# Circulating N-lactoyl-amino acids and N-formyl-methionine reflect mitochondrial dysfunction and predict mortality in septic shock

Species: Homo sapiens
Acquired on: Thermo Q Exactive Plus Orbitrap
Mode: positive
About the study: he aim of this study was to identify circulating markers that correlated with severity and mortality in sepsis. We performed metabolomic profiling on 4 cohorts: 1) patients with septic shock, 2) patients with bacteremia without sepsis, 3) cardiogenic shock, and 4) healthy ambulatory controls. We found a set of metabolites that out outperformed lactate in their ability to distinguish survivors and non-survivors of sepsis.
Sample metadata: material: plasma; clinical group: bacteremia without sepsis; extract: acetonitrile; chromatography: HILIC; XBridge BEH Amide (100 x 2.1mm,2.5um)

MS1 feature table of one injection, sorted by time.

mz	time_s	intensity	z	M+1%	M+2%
578.338	248	7.1e5	-	-	-
247.048	248	6.3e5	-	-	-
136.076	248	5.6e5	-	-	-
144.102	248	5.3e5	-	-	-
303.095	248	4.6e5	-	-	-
281.113	248	4.1e5	-	-	-
85.028	248	3.8e5	-	-	-
291.031	248	3.6e5	-	-	-
234.167	248	3.4e5	-	-	-
397.111	248	3.4e5	-	-	-
436.122	248	2.9e5	1	21	-
609.327	248	2.6e5	1	53	-
163.086	248	2.2e5	-	-	-
477.213	248	2.1e5	-	-	-
236.171	248	1.6e5	-	-	-
275.124	248	1.5e5	-	-	-
623.182	248	1.3e5	-	-	-
408.179	248	1.2e5	-	-	-
188.176	248	1.2e5	-	-	-
760.583	248	1.1e5	1	60	-
277.069	248	9.8e4	-	-	-
144.066	248	8.8e4	-	-	-
134.118	248	7.9e4	-	-	-
200.140	248	7.0e4	-	-	-
147.113	248	7.0e4	-	-	-
74.071	248	7.0e4	-	-	-
794.467	248	6.9e4	-	-	-
378.240	248	6.4e4	-	-	-
296.149	250	4.1e5	-	-	-
646.416	250	2.0e5	-	-	-
174.055	250	1.4e5	-	-	-
149.019	250	1.2e5	-	-	-
226.024	250	1.2e5	-	-	-
651.371	250	1.1e5	-	-	-
135.003	250	9.1e4	-	-	-
787.602	250	4.7e4	-	-	-
591.317	251	6.9e5	1	36	-
173.092	251	2.5e5	-	-	-
203.139	251	2.1e5	-	-	-
204.042	251	1.5e5	-	-	-
495.240	251	1.5e5	-	-	-
138.013	251	1.5e5	-	-	-
260.075	251	1.4e5	-	-	-
223.021	251	1.3e5	-	-	-
154.061	251	1.2e5	-	-	-
267.115	251	1.0e5	-	-	-
382.271	251	4.2e4	-	-	-
220.064	252	3.7e5	-	-	-
467.189	252	1.5e5	-	-	-
268.009	252	1.5e5	-	-	-
451.136	252	1.5e5	-	-	-
268.090	252	1.1e5	-	-	-
117.114	252	1.1e5	-	-	-
455.069	252	9.7e4	-	-	-
89.071	252	7.8e4	-	-	-
487.286	252	6.1e4	-	-	-
351.158	252	4.5e4	-	-	-
451.214	253	7.2e5	1	15	-
80.049	253	5.0e5	-	-	-
385.206	253	3.5e5	-	-	-
80.948	253	3.1e5	-	-	-
130.050	253	2.0e5	-	-	-
304.161	253	1.6e5	-	-	-
657.312	253	1.2e5	-	-	-
361.166	253	1.0e5	-	-	-
326.146	253	9.3e4	-	-	-
422.195	253	5.8e4	-	-	-
325.967	253	5.1e4	-	-	-
341.180	254	8.2e5	1	15	-
379.136	254	7.1e5	-	-	-
423.162	254	6.3e5	-	-	-
472.275	254	5.6e5	-	-	-
399.233	254	5.1e5	-	-	-
173.129	254	5.0e5	-	-	-
144.982	254	3.4e5	-	-	-
443.260	254	2.7e5	-	-	-
234.024	254	2.2e5	-	-	-
82.945	254	1.2e5	-	-	-
146.980	254	1.2e5	-	-	-
188.092	254	1.1e5	-	-	-
395.195	254	1.1e5	-	-	-
450.210	254	9.8e4	-	-	-
153.090	254	9.5e4	-	-	-
291.983	254	9.0e4	-	-	-
217.068	254	9.0e4	-	-	-
97.040	254	7.9e4	-	-	-
253.037	254	7.0e4	-	-	-
655.296	254	4.9e4	-	-	-
89.035	254	4.9e4	-	-	-
97.065	254	4.3e4	-	-	-
217.107	254	3.9e4	-	-	-
82.053	254	3.5e4	-	-	-
115.087	255	8.0e5	1	12	-
248.043	255	4.1e5	-	-	-
329.142	255	3.8e5	-	-	-
335.110	255	3.5e5	-	-	-
341.098	255	2.6e5	-	-	-
250.038	255	1.9e5	-	-	-
589.301	255	1.5e5	1	59	-
289.070	255	1.4e5	-	-	-
